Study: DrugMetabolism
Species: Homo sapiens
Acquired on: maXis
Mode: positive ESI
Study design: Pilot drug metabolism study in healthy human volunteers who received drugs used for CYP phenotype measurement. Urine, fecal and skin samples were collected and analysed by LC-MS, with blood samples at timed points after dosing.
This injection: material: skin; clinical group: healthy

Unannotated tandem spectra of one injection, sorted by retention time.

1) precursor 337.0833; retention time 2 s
105.0329 95
212.8686 100

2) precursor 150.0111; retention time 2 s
81.0301 4
95.0448 12
105.0301 100
106.0327 7

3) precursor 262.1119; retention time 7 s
113.0161 45
136.9193 30
159.1093 34
221.8683 28
238.9650 24
243.0002 39
252.9530 24
254.9513 25
259.1130 30
262.1151 100

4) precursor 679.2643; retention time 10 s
233.0770 5
337.1044 63
338.1074 15
365.1399 100
366.1349 34
367.1268 5
367.1626 4
384.8104 5
400.9236 3
404.4918 4
450.2594 6
501.1233 4
505.8054 3
509.1334 4
512.7495 4
522.3342 5
557.7565 4
557.9841 4
586.9789 4
592.4254 4
667.9600 5
677.7001 4

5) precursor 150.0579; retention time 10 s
88.0088 18
89.0537 21
102.9676 11
105.0299 100
132.9594 18
150.0597 60

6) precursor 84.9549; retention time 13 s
84.0736 2
84.9549 100

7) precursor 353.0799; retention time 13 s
145.0474 7
146.0164 7
155.0142 6
158.0276 7
170.0291 7
183.0506 7
200.0469 13
203.0477 16
219.0176 8
221.0506 8
227.0113 7
234.9528 12
236.9652 7
246.9918 7
250.0180 10
256.0428 7
272.0630 100
280.0303 8
281.0712 14
283.0285 7
290.9727 9
353.0844 54

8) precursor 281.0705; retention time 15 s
85.0253 12
142.0199 11
155.0304 11
161.0251 17
161.0478 11
165.0394 15
170.9943 16
183.0518 17
188.9996 11
191.0371 58
192.0519 100
200.0419 71
201.0524 14
207.0155 14
209.0471 27
219.0135 15
237.0661 16
245.0552 10
249.0300 10
262.1274 21
279.0887 11
281.0699 51

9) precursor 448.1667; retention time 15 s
85.0227 6
88.0359 6
97.0247 4
106.0456 100
127.0336 8
145.0482 16
163.0600 8
170.9965 3
191.0407 8
200.0428 6
219.0168 3
245.0426 4
266.0725 4
267.0759 3
272.0647 11
281.0688 19
325.1098 4
355.0929 5
362.0970 16

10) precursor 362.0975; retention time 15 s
85.0231 9
127.0342 12
145.0494 31
146.0505 9
152.0167 8
163.0284 8
163.0699 21
174.0431 10
182.0820 11
185.0405 67
191.0377 29
192.0556 12
200.0429 37
203.0502 100
221.0607 11
263.0602 10
272.0681 17
273.0786 17
274.0844 10
279.0361 11
281.0709 43
290.0743 7

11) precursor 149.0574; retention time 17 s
76.9964 1
84.0373 9
100.9860 2
102.0030 1
102.0495 9
103.0458 2
105.0297 12
123.0009 1
126.9959 2
128.0194 2
130.0479 15
131.0334 2
132.0048 2
135.0280 3
149.0560 100

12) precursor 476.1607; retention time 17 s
88.0364 16
116.0323 6
117.0222 5
129.0169 6
134.0401 100
145.0489 20
163.0514 9
163.1194 5
198.0806 6
209.0244 7
225.0311 6
260.0972 8
269.1408 6
281.0757 15
289.1049 7
291.0015 11
299.0814 9
311.0305 6
325.1164 10
362.1036 7
385.1035 7
395.7585 6

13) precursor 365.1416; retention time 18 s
124.0369 5
154.0480 5
173.0115 6
185.0427 39
201.0191 6
203.0174 5
203.0530 100
204.0531 11
225.9953 7
233.0743 5
243.0968 9
244.1006 7
245.0095 7
259.0472 6
259.1345 5
264.8597 6
275.0885 5
279.0428 8
299.0312 7
302.0144 8
309.0533 5
311.0935 7

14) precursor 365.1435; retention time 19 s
139.9787 17
159.9766 12
167.0547 14
177.0021 13
180.9751 13
185.0447 35
189.0069 14
191.0320 19
193.0261 19
199.0204 15
203.0498 100
233.0768 14
236.9845 19
261.0078 17
261.1064 13
277.9509 14
295.0324 13
296.0375 15
345.1236 14
346.1167 13
351.0410 21
363.0754 18

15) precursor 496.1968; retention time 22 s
87.0393 9
123.0396 9
136.0657 9
137.0769 13
155.0650 8
165.0519 50
166.0571 16
182.0807 100
183.0832 25
226.1091 7
239.0619 7
249.0256 6
256.0492 12
261.0143 6
262.9636 7
313.1071 6
331.0144 8
337.1015 13
365.1389 10
385.0675 6
476.1818 7
477.1151 7

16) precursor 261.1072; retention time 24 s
86.0903 16
127.0052 9
136.9203 6
147.0707 11
151.0404 7
168.0676 8
169.0421 8
170.9823 9
189.0400 6
197.1263 5
206.0303 6
215.9297 5
218.9711 15
220.0438 10
227.1727 6
237.0602 5
245.0206 6
251.0684 7
257.8608 6
259.3090 5
261.1100 100

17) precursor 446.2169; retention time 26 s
86.0910 30
132.0989 100
133.1027 7
134.1046 6
135.0273 7
144.9792 6
149.0568 21
150.0660 14
152.0566 7
194.9714 5
233.0742 12
234.0788 11
237.1095 6
249.1371 5
272.0676 7
296.0511 6
329.0399 6
337.1047 29
338.1009 15
345.0632 7
380.1174 5
396.9811 5

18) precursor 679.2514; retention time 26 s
216.9724 6
237.0079 7
335.0884 8
336.0746 7
337.1126 52
338.1136 24
339.1011 5
352.2361 6
365.1364 100
366.1413 26
367.1370 13
380.0267 4
395.9905 6
415.9159 5
457.0298 6
469.0709 5
483.9691 6
499.4372 4
504.0150 5
509.1995 5
537.9954 4
646.5779 5

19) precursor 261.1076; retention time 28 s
81.0664 12
97.0541 10
117.0538 8
125.0578 12
132.0640 10
165.9489 5
170.9970 7
174.9921 6
185.0176 7
186.0735 6
204.9849 7
231.9716 9
235.0826 6
242.1805 5
248.9825 6
261.1102 100

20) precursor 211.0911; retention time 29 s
89.0557 5
95.0835 4
105.0299 54
131.9691 4
140.0316 4
149.0304 6
149.0580 100
150.0639 9
151.0486 7
181.9797 6
183.0412 6
186.9713 5
187.0601 8
193.0480 5
194.0799 5
205.0004 4
211.0936 11

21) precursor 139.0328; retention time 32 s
109.0599 6
117.0251 4
129.0168 4
129.0492 7
139.0338 100

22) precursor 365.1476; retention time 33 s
87.0715 10
104.9597 10
130.1061 12
170.9904 13
178.9891 15
191.0175 14
204.0518 12
209.0249 10
232.1359 11
243.1022 11
247.0495 100
249.0794 16
253.1055 12
265.0609 12
270.9680 11
273.0039 12
294.0171 11
305.0988 12
305.1763 19
306.0654 12
363.0477 17
363.2311 14

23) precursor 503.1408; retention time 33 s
149.0613 15
163.0713 8
191.0261 7
197.0498 8
241.0807 7
255.0150 8
301.0686 9
303.0804 6
305.0849 6
308.9417 7
315.9906 6
324.0404 6
329.0283 7
340.0714 8
341.0810 12
344.0529 7
344.9521 6
382.9617 9
387.0286 9
396.0482 8
500.1277 6
503.1383 100

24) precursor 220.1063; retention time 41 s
89.9375 8
95.0509 6
99.0759 7
105.0267 25
116.9505 8
130.0541 8
133.0275 8
139.1083 6
144.0392 9
155.0333 9
173.1340 9
175.0874 6
176.0874 6
176.1170 100
178.9982 22
182.0415 9
190.9859 11
196.0461 8
197.1085 17
204.0162 7
213.9691 16

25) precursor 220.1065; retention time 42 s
82.0586 7
95.0550 15
96.0605 3
105.0267 6
121.0578 4
132.0795 3
144.9971 4
150.0887 5
159.0727 5
161.0550 4
171.0524 5
172.9437 5
175.0590 4
176.1165 100
177.1191 3
185.0837 3
197.0074 4
204.0946 5
204.9936 7
207.0660 4
218.0632 4
220.1037 17

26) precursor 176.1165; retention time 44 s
82.0592 8
95.0578 15
127.0750 10
132.0753 10
149.0097 6
156.9449 6
157.0883 11
165.0032 8
170.9609 8
176.1158 100

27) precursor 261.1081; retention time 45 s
105.0274 6
137.0611 6
178.9629 5
183.9180 5
213.9590 7
223.0493 7
237.0791 5
242.1325 5
242.9821 5
243.1197 6
261.1092 100

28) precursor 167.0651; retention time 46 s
84.9577 22
105.0269 3
119.0005 8
137.0216 4
138.0851 5
142.9653 4
152.0401 5
153.0292 5
162.0045 10
163.0190 6
167.0659 100

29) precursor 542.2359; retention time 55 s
228.1215 10
337.1062 100
338.1076 17
339.1104 6

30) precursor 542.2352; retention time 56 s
228.1202 10
337.1046 100
338.1063 16

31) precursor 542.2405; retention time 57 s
228.1203 14
337.1034 100
338.1078 23
339.1105 3

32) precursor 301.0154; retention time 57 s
145.0825 4
186.0891 25
187.0199 3
188.0310 3
188.9841 3
221.0565 100
222.0619 19
223.0551 21
301.0177 14

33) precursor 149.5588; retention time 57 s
105.0300 100
123.0758 12

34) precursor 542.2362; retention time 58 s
228.1156 11
337.1063 100
338.1072 26
469.5160 3

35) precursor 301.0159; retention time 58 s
157.0784 5
185.0797 4
186.0873 22
187.0967 5
221.0567 100
222.0616 18
223.0569 16
299.1140 3
301.0176 19

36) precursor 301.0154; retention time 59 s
157.0789 8
185.0835 6
186.0888 17
204.0379 5
206.0319 3
221.0579 100
222.0644 16
223.0561 24
224.0610 5
301.0161 24

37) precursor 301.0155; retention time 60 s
157.0812 13
181.0508 3
185.0801 10
186.0880 16
221.0577 100
222.0592 10
223.0562 23
224.0592 3
299.1550 3
301.0133 14

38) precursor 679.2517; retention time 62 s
233.0764 4
284.8772 3
337.1060 38
338.0690 4
338.1150 4
360.0193 5
363.0252 3
365.1379 100
366.1360 28
409.9393 3
436.0057 3
439.9952 3
447.5240 4
469.1167 4
469.9744 4
485.8877 4
490.1450 4
515.5339 4
528.0192 4
576.8734 3
580.9598 3
597.9240 4

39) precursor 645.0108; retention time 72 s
149.0533 26
200.0240 23
283.0152 24
328.7923 18
332.1425 19
337.0948 89
338.1045 24
363.7553 30
386.8630 21
394.9364 27
453.0314 27
454.9918 22
455.9130 21
459.0835 24
482.3600 27
496.0080 22
503.2823 19
518.8752 20
527.4976 29
543.9802 36
575.8845 19
645.0190 100

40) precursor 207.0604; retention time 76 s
105.0314 6
134.0859 9
149.0028 8
159.9613 7
173.0582 7
178.1056 10
178.9971 10
180.0056 5
185.0637 8
189.0941 8
197.0651 7
207.0620 100

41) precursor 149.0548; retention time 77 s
102.0498 3
105.0278 17
149.0564 100

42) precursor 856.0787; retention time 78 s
233.0761 98
235.0572 100
235.0903 19
295.9565 8
317.1532 7
331.1611 8
384.1920 8
437.0114 9
459.5423 10
521.8940 11
528.5118 10
564.8986 7
616.0715 8
622.0298 12
636.7676 8
643.2739 7
644.0116 40
645.0170 12
656.9147 10
658.2153 11
704.1431 7
729.9589 9

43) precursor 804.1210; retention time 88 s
183.0974 100
184.1045 32
353.8838 5
360.8602 4
402.8858 4
404.8894 7
449.0789 7
467.4533 7
478.4969 5
533.4095 6
562.0051 5
594.0109 7
612.5060 8
616.3410 5
622.0153 10
622.0737 5
643.9211 4
644.0176 24
644.0995 6
648.8901 4
712.6822 5
764.1731 4

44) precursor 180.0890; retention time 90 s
88.9459 9
105.0693 13
112.9645 6
120.0099 7
135.0527 13
151.0183 9
157.9816 9
159.0880 11
159.9915 8
162.0735 11
168.0476 8
170.8936 8
171.0837 100
172.0735 8
180.0886 93

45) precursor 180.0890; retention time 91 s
137.0559 5
143.1027 16
144.0564 4
144.1119 3
145.0135 3
145.0620 4
162.0780 11
171.0842 100
171.2141 4
180.0877 92

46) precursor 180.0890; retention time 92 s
97.0948 3
116.9594 3
126.0966 3
127.0025 4
131.0261 4
139.9677 4
143.1025 8
144.1115 4
151.0744 7
154.0346 3
157.9746 5
159.0338 4
162.0784 14
165.0976 4
168.0866 5
171.0835 100
174.1627 4
180.0886 94

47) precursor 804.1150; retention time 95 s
165.0812 7
183.0964 100
184.1022 22
223.0952 3
225.0706 4
356.0273 4
446.0682 3
449.5496 5
491.0240 4
503.9213 4
528.8503 6
570.8362 3
592.4669 4
592.8872 4
596.7536 5
601.0693 4
622.0156 4
640.7046 4
643.8997 4
644.0060 17
645.7034 3
672.4598 4

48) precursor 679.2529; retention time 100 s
167.0204 6
277.7280 5
281.1184 5
304.9314 5
336.9719 5
337.1006 62
338.1077 26
344.9316 5
365.1367 100
366.1374 29
399.0400 10
405.0258 4
417.9002 7
502.7654 4
507.4803 7
517.8738 8
543.0444 6
555.1332 5
587.0285 5
591.0245 5
595.9180 5
605.9918 4

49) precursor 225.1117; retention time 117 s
111.0854 6
126.0942 6
149.0958 8
151.0779 6
153.0603 10
159.0072 9
170.9738 7
172.9922 5
179.0014 6
181.0517 5
182.9824 9
187.9993 6
193.0505 6
200.9705 6
207.9794 6
214.0453 5
215.0186 8
219.0517 5
225.1092 100

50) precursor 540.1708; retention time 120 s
165.0478 6
197.0757 11
215.0597 8
223.0903 6
225.1058 20
226.0991 13
233.0748 7
303.0840 40
304.0914 15
308.0429 7
309.0884 6
337.1042 100
338.1030 11
365.1441 6
366.0212 6
369.0915 7
383.1852 6
393.0825 7
418.1345 6
458.0805 6
469.0497 7
503.3785 8

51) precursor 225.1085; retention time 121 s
105.0251 16
107.0789 7
135.1152 5
136.0434 7
142.9613 7
148.1108 8
150.1765 6
159.9669 6
163.0623 7
167.1403 10
186.9584 7
202.9768 14
205.0171 11
205.9321 10
207.0365 6
209.1471 8
218.9609 7
223.1422 6
225.1085 100

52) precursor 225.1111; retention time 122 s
111.0387 5
125.0934 5
125.9624 6
136.9295 3
153.0521 5
159.9675 5
161.1323 4
165.0863 4
178.0616 8
179.0681 5
182.9497 8
196.8736 6
206.0793 4
207.0914 4
209.1616 5
216.0211 3
225.1089 100

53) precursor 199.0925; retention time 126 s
91.0512 7
99.0386 8
105.0267 11
106.0294 5
128.9479 4
134.1023 5
144.9561 5
157.0314 7
158.0018 5
173.0076 5
174.9675 5
176.9826 5
178.9946 3
181.0771 4
183.1025 5
184.1361 6
187.0704 5
191.0406 5
199.0930 100

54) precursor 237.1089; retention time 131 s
124.1107 6
160.0361 5
163.0761 6
183.1349 8
213.1336 9
235.0340 5
237.1109 100

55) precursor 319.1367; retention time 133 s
105.0286 3
118.0918 5
150.0644 3
151.0598 5
151.1120 4
161.0656 5
190.1325 4
193.0864 4
203.0913 4
215.0672 4
241.1063 5
246.9738 4
251.0787 4
261.1176 4
263.0854 4
275.0934 3
287.1353 3
291.0529 5
297.6831 6
301.8820 4
303.1467 4
319.1359 100

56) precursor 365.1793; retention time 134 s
181.0463 2
182.9480 2
206.9829 2
207.0605 3
207.0975 2
225.0796 2
238.1219 2
268.0544 3
280.1279 2
285.1718 2
287.0023 2
311.0692 2
321.1179 3
324.2032 4
334.0752 3
345.1648 2
347.1661 26
348.0926 2
348.1818 2
349.0959 2
363.1548 3
365.1788 100

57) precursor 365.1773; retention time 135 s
185.0853 5
185.1226 4
197.0876 4
218.9248 2
219.0783 4
233.0765 3
243.1008 7
244.0980 2
253.1182 3
268.0451 4
283.0882 3
289.0442 3
332.1585 3
335.1085 4
347.1002 3
347.1690 37
347.8490 4
348.1704 3
350.1243 6
361.7942 4
363.1309 5
365.1782 100

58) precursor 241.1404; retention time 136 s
90.9397 7
107.0789 4
113.9597 5
125.0938 7
142.9987 6
143.1107 4
144.0330 5
147.1091 5
149.0935 4
157.1219 4
164.0742 9
165.1242 10
170.9670 5
179.1085 4
181.0151 7
188.9959 5
205.0737 5
209.0454 5
223.1695 4
223.2274 4
230.0741 5
241.1401 100

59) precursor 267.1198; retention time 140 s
123.0779 5
154.0553 5
180.0012 7
183.1074 6
187.0072 5
187.0732 7
201.0797 6
203.0710 5
223.1143 7
235.0169 7
235.8421 9
249.1148 6
250.1209 7
261.0594 5
267.1188 100

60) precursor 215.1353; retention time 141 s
84.9540 30
88.0611 25
95.0799 100
109.1027 36
150.0671 44
151.0462 30
151.9314 26
154.0902 21
155.1026 85
158.0588 26
173.0259 20
177.0018 32
185.0768 31
188.0394 28
191.0128 21
200.0376 33
204.0128 31
205.0760 43
210.9493 24

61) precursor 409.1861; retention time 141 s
115.0372 19
151.0360 17
174.0415 21
177.0786 17
193.0832 20
202.0916 19
203.1455 20
204.0723 18
209.0798 25
221.0763 24
227.0579 28
238.1152 18
250.0456 24
267.1029 19
271.0848 27
283.0314 19
286.0411 18
303.1202 20
321.1330 22
353.9278 25
391.1951 100
407.1961 76

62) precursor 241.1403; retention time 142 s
76.0342 4
80.9417 7
86.0903 4
105.0273 4
109.0618 5
120.0793 6
121.0228 4
124.0809 4
125.0565 4
125.0852 9
132.0994 4
137.0659 4
147.0694 4
171.1001 4
198.0648 8
205.1275 8
207.1345 5
219.0565 4
223.1030 4
224.1103 5
224.1333 5
241.1405 100

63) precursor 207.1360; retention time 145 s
95.0826 49
105.0313 22
107.0413 22
119.0789 18
123.0758 37
137.0902 26
147.0577 22
149.0987 18
152.0801 24
166.1356 26
168.0811 24
181.0573 15
184.0760 17
185.0463 26
187.1041 24
189.1266 13
198.1278 14
205.0372 16
207.1369 100
